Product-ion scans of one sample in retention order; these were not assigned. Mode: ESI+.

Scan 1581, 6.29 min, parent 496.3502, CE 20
86.096/3, 104.107/60, 105.110/3, 184.072/100, 185.076/5, 478.329/5

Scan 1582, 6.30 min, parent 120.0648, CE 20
120.065/100

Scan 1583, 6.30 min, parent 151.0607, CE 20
151.061/100

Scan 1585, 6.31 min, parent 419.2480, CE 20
155.009/100

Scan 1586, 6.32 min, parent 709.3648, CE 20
133.085/15, 462.268/21, 480.277/100, 481.280/28, 496.343/20, 498.287/49, 499.289/16, 516.297/53, 517.301/15, 692.332/26

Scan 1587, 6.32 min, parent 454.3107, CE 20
67.054/10, 95.085/15, 98.984/30, 104.107/27, 109.101/13, 121.101/8, 155.010/100, 173.020/22, 245.226/8, 263.236/32, 264.238/10, 265.251/17, 337.273/88, 338.276/24, 339.289/73, 340.291/19, 341.303/13, 417.238/38, 418.243/12, 419.255/69, 420.258/19, 421.271/15

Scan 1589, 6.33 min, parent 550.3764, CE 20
104.107/88, 184.072/100, 185.076/14, 496.338/24, 548.369/74

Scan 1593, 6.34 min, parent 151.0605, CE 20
71.050/48, 151.061/100

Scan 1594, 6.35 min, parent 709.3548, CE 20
462.267/28, 463.272/9, 480.278/100, 481.280/23, 482.280/11, 496.339/10, 498.288/43, 499.290/12, 516.301/43, 517.302/14, 692.333/21, 693.342/9, 709.357/19

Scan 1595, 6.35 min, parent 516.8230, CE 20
86.097/5, 104.107/82, 184.072/100, 459.248/5, 464.283/7, 502.330/11

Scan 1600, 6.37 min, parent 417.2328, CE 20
95.086/40, 155.010/100

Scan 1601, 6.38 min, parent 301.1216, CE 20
255.112/100, 299.139/87

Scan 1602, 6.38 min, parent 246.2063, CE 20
246.205/100

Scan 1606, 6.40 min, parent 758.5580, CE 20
184.072/74, 185.076/4, 758.567/100

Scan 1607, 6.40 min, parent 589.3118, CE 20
462.203/28, 463.208/29, 464.217/100, 465.224/51, 466.231/24, 587.290/74

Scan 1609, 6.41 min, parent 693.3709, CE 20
462.267/59, 463.273/20, 464.282/100, 465.290/23, 480.276/39, 481.277/19, 482.293/54, 483.294/16, 500.303/23, 518.325/27

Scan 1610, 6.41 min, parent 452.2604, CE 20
81.070/11, 95.086/15, 97.101/6, 98.983/23, 104.107/24, 109.102/10, 123.116/9, 149.132/8, 155.010/93, 173.020/21, 245.225/11, 263.236/35, 264.240/9, 265.252/16, 337.273/100, 338.276/27, 339.289/76, 340.292/11, 417.239/52, 418.242/12, 419.256/57, 420.261/12

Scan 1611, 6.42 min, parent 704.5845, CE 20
184.072/100, 185.075/6, 462.266/4, 480.276/15, 498.288/5, 516.299/6, 692.329/3, 701.563/4, 702.562/5, 704.576/23

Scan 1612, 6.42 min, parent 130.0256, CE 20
73.064/100

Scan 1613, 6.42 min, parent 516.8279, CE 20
86.096/6, 104.107/100, 184.072/82, 459.243/8, 464.282/10, 502.329/7, 516.833/5

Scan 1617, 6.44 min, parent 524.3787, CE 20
86.096/2, 104.107/68, 105.110/4, 184.072/100, 185.076/6, 506.361/5, 522.356/31, 524.371/82

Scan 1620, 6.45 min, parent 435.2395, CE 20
155.009/100, 173.019/26, 263.238/42, 337.272/75, 339.287/64, 417.240/36, 419.257/30

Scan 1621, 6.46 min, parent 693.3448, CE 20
462.267/53, 464.282/100, 465.283/38, 480.277/56, 481.280/16, 482.292/50, 483.300/16, 500.303/20, 518.320/24, 691.340/16

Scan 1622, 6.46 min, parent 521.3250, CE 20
86.096/3, 104.107/72, 105.110/2, 184.072/100, 185.075/4, 258.110/2, 504.345/2, 506.361/5

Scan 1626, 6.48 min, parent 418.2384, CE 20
155.010/100

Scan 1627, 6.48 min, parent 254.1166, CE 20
254.115/100

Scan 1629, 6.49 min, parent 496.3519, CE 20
86.096/3, 104.107/62, 105.110/3, 184.072/100, 185.076/5, 478.329/5

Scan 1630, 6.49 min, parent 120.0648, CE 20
103.062/31, 120.065/100

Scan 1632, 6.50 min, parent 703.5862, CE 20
184.072/100, 185.076/5, 496.344/2, 701.560/10

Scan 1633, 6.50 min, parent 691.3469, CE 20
184.071/39, 462.269/58, 463.272/19, 464.282/100, 465.287/34, 480.279/70, 481.286/15, 482.290/46, 483.297/15, 500.309/18, 518.324/22, 689.558/16, 691.345/16

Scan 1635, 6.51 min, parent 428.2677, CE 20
69.069/3, 71.085/7, 81.070/7, 83.085/4, 85.101/7, 95.085/8, 97.101/4, 98.984/10, 109.100/5, 123.118/3, 155.010/48, 156.014/3, 173.021/6, 239.236/8, 311.255/5, 313.273/100, 314.278/20, 315.278/3, 391.223/3, 393.241/92, 394.242/15

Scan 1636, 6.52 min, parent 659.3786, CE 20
430.297/55, 448.304/100, 466.311/55

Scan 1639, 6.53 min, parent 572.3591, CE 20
563.360/49, 570.354/100, 572.366/89

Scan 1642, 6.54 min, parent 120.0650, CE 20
102.055/19, 103.062/28, 120.066/100

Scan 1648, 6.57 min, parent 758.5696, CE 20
184.072/86, 758.568/100

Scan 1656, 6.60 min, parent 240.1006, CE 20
240.101/100

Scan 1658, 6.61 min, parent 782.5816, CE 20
184.073/100

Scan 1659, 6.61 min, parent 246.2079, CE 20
246.206/100

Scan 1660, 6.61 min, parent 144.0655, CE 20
98.059/100

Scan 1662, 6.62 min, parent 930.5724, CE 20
496.340/100, 497.343/25, 498.346/4, 522.356/10, 523.361/3, 524.371/19, 525.373/3

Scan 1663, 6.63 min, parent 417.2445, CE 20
155.010/100

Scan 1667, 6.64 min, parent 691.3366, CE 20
184.073/44, 462.267/83, 463.274/24, 464.283/97, 465.289/33, 480.276/100, 481.280/33, 482.291/56, 497.304/19, 500.302/28, 518.319/15, 676.331/16, 689.562/20

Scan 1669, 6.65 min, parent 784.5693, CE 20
184.072/100, 782.570/35

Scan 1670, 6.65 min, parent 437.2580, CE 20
95.086/25, 98.984/44, 155.010/100, 173.019/24, 263.235/30, 337.273/58, 338.277/25, 339.291/57, 340.291/22, 419.254/36

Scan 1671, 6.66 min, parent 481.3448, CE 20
86.096/6, 104.107/100, 105.110/5, 124.999/4, 184.073/14, 481.350/8

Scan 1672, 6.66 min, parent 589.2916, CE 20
463.206/33, 464.216/100, 465.225/84, 466.233/30, 572.362/33, 587.285/79

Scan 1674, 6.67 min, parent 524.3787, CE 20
86.096/3, 104.107/71, 105.110/4, 184.072/100, 185.076/5, 506.360/4, 522.355/33

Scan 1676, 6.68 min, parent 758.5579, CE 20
184.072/90, 756.554/4, 758.569/100

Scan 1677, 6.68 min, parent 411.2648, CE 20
98.985/31, 155.009/92, 313.272/100

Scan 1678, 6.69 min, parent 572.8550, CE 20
565.357/100, 565.858/74

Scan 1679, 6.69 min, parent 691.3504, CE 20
184.073/66, 462.265/93, 463.268/38, 464.284/89, 465.291/23, 480.276/100, 481.280/41, 482.293/46, 676.927/25, 689.559/28, 691.352/27

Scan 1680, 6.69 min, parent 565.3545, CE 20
104.107/85, 184.073/100

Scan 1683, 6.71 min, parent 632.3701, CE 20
621.392/71, 632.370/100

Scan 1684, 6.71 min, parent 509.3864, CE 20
86.096/5, 104.107/100, 105.110/7, 184.072/24, 509.379/24

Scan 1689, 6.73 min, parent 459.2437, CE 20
342.310/100

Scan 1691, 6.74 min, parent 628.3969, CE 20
414.299/100, 620.887/59, 621.391/63

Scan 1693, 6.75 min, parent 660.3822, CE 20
430.297/75, 431.312/43, 448.303/100

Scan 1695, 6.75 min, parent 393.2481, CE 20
81.069/29, 155.009/100

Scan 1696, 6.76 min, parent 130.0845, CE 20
73.065/100

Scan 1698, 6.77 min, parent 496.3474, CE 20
86.096/3, 104.107/66, 105.110/3, 184.072/100, 185.076/5, 478.330/5, 496.340/89

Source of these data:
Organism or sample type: Homo sapiens
Instrument: Bruker Impact II QqTOF
Preparation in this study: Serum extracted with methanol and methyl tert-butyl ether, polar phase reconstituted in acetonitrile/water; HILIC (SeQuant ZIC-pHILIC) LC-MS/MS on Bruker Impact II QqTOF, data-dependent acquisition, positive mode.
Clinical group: decompensated NAFLD-related cirrhosis
Material: serum
Method: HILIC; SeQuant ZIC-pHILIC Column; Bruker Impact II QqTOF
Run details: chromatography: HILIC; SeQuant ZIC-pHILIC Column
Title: Cirrhosis-related metabolomics study
Accession: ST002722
